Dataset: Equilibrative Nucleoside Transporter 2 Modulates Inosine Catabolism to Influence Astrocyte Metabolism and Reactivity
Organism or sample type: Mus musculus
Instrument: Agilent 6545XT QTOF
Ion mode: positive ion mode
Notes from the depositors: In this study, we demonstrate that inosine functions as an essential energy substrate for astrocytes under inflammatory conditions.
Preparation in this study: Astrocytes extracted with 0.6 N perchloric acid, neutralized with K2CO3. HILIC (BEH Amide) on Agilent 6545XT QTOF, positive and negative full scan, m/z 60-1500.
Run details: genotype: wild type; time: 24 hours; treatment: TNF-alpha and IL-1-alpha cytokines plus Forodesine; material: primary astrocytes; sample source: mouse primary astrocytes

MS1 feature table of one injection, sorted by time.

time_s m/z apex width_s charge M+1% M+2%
640 55.054 3.4e2 6 - - -
640 202.105 3.2e2 12 - - -
642 121.040 2.6e2 6 - - -
642 165.054 3.2e2 6 - - -
642 251.982 2.6e2 3 - - -
643 109.065 5.5e2 9 - - -
643 111.044 2.9e2 10 - - -
643 436.111 2.9e2 6 - - -
643 391.283 2.5e2 7 - - -
644 129.102 4.4e2 16 - - -
644 436.089 3.4e2 12 - - -
644 427.377 2.8e2 4 - - -
645 100.076 5.1e2 42 - - -
645 267.120 3.4e2 4 - - -
646 222.112 7.6e2 375 - - -
646 153.138 2.7e2 5 - - -
647 98.975 3.1e2 5 - - -
647 125.071 3.5e2 11 - - -
648 79.054 5.2e2 185 - - -
648 182.081 3.5e2 21 - - -
648 195.137 3.3e2 5 - - -
648 55.054 3.3e2 4 - - -
649 195.122 3.3e2 7 - - -
649 121.040 3.2e2 4 - - -
649 438.100 3.0e2 8 - - -
649 427.376 3.3e2 9 - - -
650 124.076 3.9e2 12 - - -
650 251.982 2.9e2 13 - - -
651 184.073 4.1e2 9 - - -
651 114.092 3.3e2 7 - - -
652 111.044 3.4e2 6 - - -
652 116.071 3.2e2 6 - - -
653 101.060 5.1e2 118 - - -
653 109.065 3.9e2 10 - - -
653 125.071 2.8e2 3 - - -
653 153.138 2.7e2 4 - - -
654 157.169 2.5e2 7 - - -
654 159.168 3.7e2 25 - - -
655 436.111 3.8e2 12 - - -
655 137.097 3.8e2 3 - - -
655 98.975 3.6e2 26 - - -
655 123.055 2.6e2 3 - - -
656 430.160 2.6e2 10 - - -
656 111.081 6.0e2 19 - - -
656 125.095 3.5e2 4 - - -
656 391.284 3.3e2 17 - - -
657 180.998 6.6e2 139 - - -
657 139.095 2.6e2 2 - - -
658 55.054 3.9e2 12 - - -
659 111.044 3.5e2 4 - - -
659 619.180 2.8e2 3 - - -
660 152.070 3.4e2 23 - - -
660 382.877 3.7e2 12 - - -
660 121.064 2.7e2 6 - - -
661 195.122 3.4e2 10 - - -
662 116.071 3.0e2 6 - - -
662 153.138 2.8e2 8 - - -
663 288.088 2.7e2 3 - - -
663 337.141 2.7e2 10 - - -
663 107.086 3.3e2 8 - - -
663 436.090 3.2e2 5 - - -
664 83.050 2.9e2 4 - - -
664 137.097 4.0e2 15 - - -
665 182.081 3.4e2 21 - - -
665 165.054 2.7e2 4 - - -
665 123.116 2.6e2 3 - - -
666 183.102 2.7e2 4 - - -
666 154.086 2.6e2 5 - - -
667 251.982 3.2e2 6 - - -
667 320.873 3.5e2 15 - - -
668 121.064 3.2e2 7 - - -
669 430.160 3.1e2 4 - - -
670 125.071 3.7e2 15 - - -
670 436.089 3.5e2 17 - - -
671 121.040 3.1e2 9 - - -
671 202.105 4.1e2 4 - - -
672 123.055 3.1e2 6 - - -
672 382.877 4.0e2 5 - - -
672 107.086 3.0e2 4 - - -
673 154.086 2.6e2 5 - - -
675 152.070 3.5e2 13 - - -
675 288.087 2.4e2 5 - - -
677 223.045 3.2e2 8 - - -
678 195.122 3.2e2 7 - - -
678 123.117 2.9e2 4 - - -
678 195.138 3.4e2 18 - - -
678 55.054 3.1e2 8 - - -
678 203.222 3.1e2 4 - - -
679 116.071 3.7e2 22 - - -
680 413.265 5.3e2 139 - - -
680 94.065 2.7e2 4 - - -
681 237.194 3.6e2 8 - - -
681 183.102 3.2e2 4 - - -
681 139.094 2.7e2 3 - - -
681 111.044 3.3e2 14 - - -
682 121.064 2.7e2 6 - - -
683 399.346 9.5e2 116 1 34 -
683 422.331 3.6e2 5 - - -
683 137.097 3.5e2 9 - - -
683 244.933 3.1e2 9 - - -
684 438.100 4.6e2 81 - - -
684 124.077 4.2e2 27 - - -
684 149.024 1.0e3 140 - - -
684 84.045 4.7e2 26 - - -
684 195.123 3.5e2 8 - - -
684 121.040 2.9e2 7 - - -
685 418.102 2.6e2 3 - - -
685 83.050 2.4e2 9 - - -
685 449.358 5.8e2 38 - - -
686 159.168 3.3e2 4 - - -
687 109.064 5.4e2 28 - - -
687 382.876 3.3e2 15 - - -
687 419.088 3.3e2 6 - - -
687 170.118 3.0e2 10 - - -
688 136.062 3.4e2 5 - - -
688 198.196 3.1e2 9 - - -
688 421.328 9.0e2 154 - - -
688 447.344 8.1e2 27 - - -
689 182.081 3.1e2 9 - - -
689 425.362 7.8e2 22 - - -
689 157.169 3.6e2 11 - - -
690 152.070 4.5e2 26 - - -
690 100.076 4.0e2 37 - - -
690 114.092 3.2e2 14 - - -
691 137.097 3.8e2 4 - - -
691 108.080 3.1e2 8 - - -
692 111.080 6.6e2 34 - - -
692 196.169 4.5e2 11 - - -
694 212.095 3.6e2 9 - - -
694 303.902 2.9e2 11 - - -
695 123.055 3.8e2 17 - - -
695 79.054 5.4e2 159 - - -
695 436.112 5.1e2 112 - - -
695 181.124 2.8e2 8 - - -
695 155.107 2.3e2 4 - - -
696 95.060 2.8e2 3 - - -
697 85.065 3.5e2 12 - - -
698 619.180 3.9e2 74 - - -
698 136.062 3.1e2 7 - - -
698 84.045 3.8e2 9 - - -
698 382.876 3.2e2 5 - - -
699 154.086 2.9e2 5 - - -
700 55.054 4.2e2 28 - - -
700 680.478 3.9e2 14 - - -
700 663.451 3.1e2 13 - - -
700 157.170 2.5e2 2 - - -
701 105.954 3.4e2 8 - - -
702 110.059 2.9e2 4 - - -
702 112.076 4.4e2 12 - - -
703 322.909 2.9e2 6 - - -
704 94.065 3.4e2 16 - - -
704 198.196 3.4e2 6 - - -
705 250.987 5.6e2 129 - - -
705 212.094 3.1e2 2 - - -
705 419.086 2.7e2 6 - - -
705 244.932 3.1e2 9 - - -
706 135.081 3.1e2 4 - - -
706 124.085 2.6e2 10 - - -
707 123.117 3.7e2 16 - - -
707 112.095 3.6e2 4 - - -
709 212.095 2.7e2 4 - - -
710 123.055 4.0e2 5 - - -
710 203.222 2.8e2 6 - - -
710 759.220 5.1e2 23 - - -
711 169.133 2.7e2 3 - - -
712 128.070 3.9e2 30 - - -
713 137.097 4.0e2 5 - - -
713 180.102 2.7e2 3 - - -
713 155.107 3.0e2 11 - - -
714 304.899 8.1e2 158 - - -
714 112.076 4.1e2 37 - - -
714 98.975 3.8e2 11 - - -
714 114.092 3.1e2 4 - - -
715 85.065 3.7e2 10 - - -
716 157.169 3.7e2 33 - - -
718 102.128 3.7e2 7 - - -
718 152.070 3.6e2 16 - - -
719 758.219 8.4e2 18 - - -
719 137.097 5.5e2 11 - - -
719 109.065 5.3e2 20 - - -
719 169.133 2.7e2 5 - - -
720 760.218 4.1e2 19 - - -
720 95.060 4.0e2 8 - - -
720 112.095 2.5e2 5 - - -
720 123.055 4.1e2 6 - - -
721 170.118 3.5e2 22 - - -
721 153.138 4.3e2 40 - - -
721 195.122 4.0e2 13 - - -
721 84.045 3.3e2 17 - - -
721 111.055 2.5e2 3 - - -
722 124.077 5.8e2 11 - - -
722 83.050 3.8e2 4 - - -
722 141.091 2.8e2 12 - - -
724 98.975 4.7e2 5 - - -
724 94.065 4.3e2 46 - - -
724 82.065 4.3e2 26 - - -
724 326.880 2.6e2 6 - - -
725 124.086 3.0e2 7 - - -
726 55.054 4.5e2 10 - - -
726 320.873 4.1e2 94 - - -
